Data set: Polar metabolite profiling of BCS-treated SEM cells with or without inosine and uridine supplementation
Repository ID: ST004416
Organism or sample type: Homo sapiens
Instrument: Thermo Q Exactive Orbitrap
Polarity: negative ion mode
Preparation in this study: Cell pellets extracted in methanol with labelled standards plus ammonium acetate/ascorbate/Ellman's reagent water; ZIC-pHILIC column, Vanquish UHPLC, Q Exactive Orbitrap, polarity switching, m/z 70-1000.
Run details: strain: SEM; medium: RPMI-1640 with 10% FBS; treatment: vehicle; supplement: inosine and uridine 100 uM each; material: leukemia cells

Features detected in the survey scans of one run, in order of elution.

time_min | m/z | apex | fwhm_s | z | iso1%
11.05 | 232.015 | 3.4e5 | 14 | - | -
11.05 | 288.004 | 3.1e5 | 17 | - | -
11.05 | 245.011 | 2.4e5 | 15 | - | -
11.05 | 300.914 | 2.1e5 | 11 | - | -
11.05 | 617.955 | 2.0e5 | 13 | - | -
11.05 | 418.959 | 1.5e5 | 15 | - | -
11.05 | 200.954 | 1.3e5 | 12 | - | -
11.05 | 186.966 | 1.1e5 | 14 | - | -
11.05 | 130.967 | 1.0e5 | 9 | - | -
11.05 | 203.984 | 1.0e5 | 14 | - | -
11.05 | 465.982 | 9.7e4 | 25 | - | -
11.05 | 278.015 | 9.7e4 | 21 | - | -
11.05 | 400.949 | 9.2e4 | 28 | - | -
11.05 | 377.017 | 8.3e4 | 20 | - | -
11.05 | 234.903 | 7.5e4 | 8 | - | -
11.05 | 269.014 | 5.3e4 | 13 | - | -
11.07 | 76.970 | 3.9e5 | 47 | - | -
11.07 | 128.969 | 3.8e5 | 15 | - | -
11.07 | 617.154 | 2.9e5 | 13 | - | -
11.07 | 588.075 | 2.6e5 | 14 | - | -
11.07 | 175.018 | 2.3e5 | 9 | - | -
11.07 | 226.933 | 1.7e5 | 9 | - | -
11.07 | 505.083 | 1.4e5 | 24 | - | -
11.07 | 114.986 | 1.0e5 | 14 | - | -
11.07 | 277.018 | 9.7e4 | 12 | - | -
11.07 | 437.038 | 9.5e4 | 14 | - | -
11.07 | 673.075 | 7.6e4 | 9 | - | -
11.07 | 611.147 | 6.8e4 | 7 | - | -
11.07 | 399.987 | 6.3e4 | 9 | - | -
11.09 | 96.960 | 1.3e6 | 9 | - | -
11.09 | 289.001 | 1.1e6 | 17 | 1 | 12
11.09 | 210.973 | 8.5e5 | 19 | - | -
11.09 | 301.020 | 7.2e5 | 15 | 1 | 13
11.09 | 110.971 | 5.5e5 | 17 | - | -
11.09 | 221.939 | 3.4e5 | 13 | - | -
11.09 | 270.939 | 3.4e5 | 19 | - | -
11.09 | 245.030 | 3.0e5 | 20 | - | -
11.09 | 299.916 | 3.0e5 | 11 | 1 | 29
11.09 | 209.977 | 2.7e5 | 17 | - | -
11.09 | 376.894 | 2.7e5 | 12 | - | -
11.09 | 364.052 | 2.1e5 | 17 | - | -
11.09 | 510.956 | 1.7e5 | 17 | - | -
11.09 | 155.036 | 1.5e5 | 19 | - | -
11.09 | 282.957 | 1.4e5 | 12 | - | -
11.09 | 149.956 | 1.3e5 | 8 | - | -
11.09 | 154.948 | 1.3e5 | 20 | - | -
11.09 | 328.980 | 1.3e5 | 18 | - | -
11.09 | 132.000 | 1.1e5 | 12 | - | -
11.09 | 161.047 | 1.1e5 | 44 | - | -
11.09 | 162.920 | 7.2e4 | 12 | - | -
11.09 | 124.989 | 5.9e4 | 11 | - | -
11.11 | 201.041 | 4.5e5 | 17 | - | -
11.11 | 200.966 | 3.7e5 | 15 | - | -
11.11 | 320.991 | 1.2e5 | 11 | - | -
11.11 | 325.022 | 1.0e5 | 13 | - | -
11.11 | 189.022 | 9.0e4 | 12 | - | -
11.11 | 312.943 | 8.1e4 | 17 | - | -
11.11 | 558.113 | 6.9e4 | 20 | - | -
11.11 | 296.026 | 5.6e4 | 13 | - | -
11.11 | 208.987 | 5.3e4 | 12 | - | -
11.13 | 87.009 | 1.0e6 | 11 | - | -
11.13 | 291.016 | 9.1e5 | 8 | - | -
11.13 | 392.052 | 7.5e5 | 5 | - | -
11.13 | 201.022 | 7.0e5 | 5 | - | -
11.13 | 278.998 | 5.1e5 | 5 | - | -
11.13 | 375.038 | 5.0e5 | 6 | - | -
11.13 | 203.021 | 4.5e5 | 13 | - | -
11.13 | 368.994 | 3.2e5 | 7 | - | -
11.13 | 215.057 | 3.0e5 | 20 | - | -
11.13 | 290.020 | 2.6e5 | 6 | - | -
11.13 | 258.985 | 2.0e5 | 7 | - | -
11.13 | 385.062 | 1.7e5 | 12 | - | -
11.13 | 251.077 | 9.9e4 | 14 | - | -
11.13 | 320.062 | 9.3e4 | 22 | - | -
11.13 | 567.065 | 8.0e4 | 24 | - | -
11.13 | 130.016 | 7.8e4 | 25 | - | -
11.13 | 171.104 | 7.0e4 | 40 | - | -
11.13 | 168.031 | 6.2e4 | 33 | - | -
11.13 | 147.034 | 6.0e4 | 25 | - | -
11.13 | 210.041 | 5.6e4 | 11 | - | -
11.15 | 88.991 | 2.5e5 | 15 | - | -
11.15 | 88.965 | 1.8e5 | 14 | - | -
11.15 | 166.976 | 1.2e5 | 17 | - | -
11.15 | 384.989 | 1.1e5 | 18 | - | -
11.15 | 289.949 | 1.0e5 | 17 | - | -
11.15 | 366.927 | 8.4e4 | 17 | - | -
11.15 | 162.021 | 6.2e4 | 30 | - | -
11.17 | 288.950 | 7.1e5 | 18 | - | -
11.17 | 281.015 | 3.3e5 | 24 | - | -
11.17 | 287.953 | 1.8e5 | 15 | - | -
11.17 | 157.016 | 1.3e5 | 59 | - | -
11.17 | 173.027 | 8.4e4 | 26 | - | -
11.17 | 269.943 | 8.2e4 | 17 | - | -
11.17 | 189.005 | 7.1e4 | 25 | - | -
11.17 | 270.992 | 6.3e4 | 35 | - | -
11.17 | 112.042 | 4.4e4 | 7 | - | -
11.19 | 391.051 | 3.3e5 | 20 | - | -
11.19 | 208.938 | 1.2e5 | 15 | - | -
11.19 | 187.026 | 1.1e5 | 54 | - | -
11.21 | 439.054 | 4.4e5 | 15 | 1 | 13
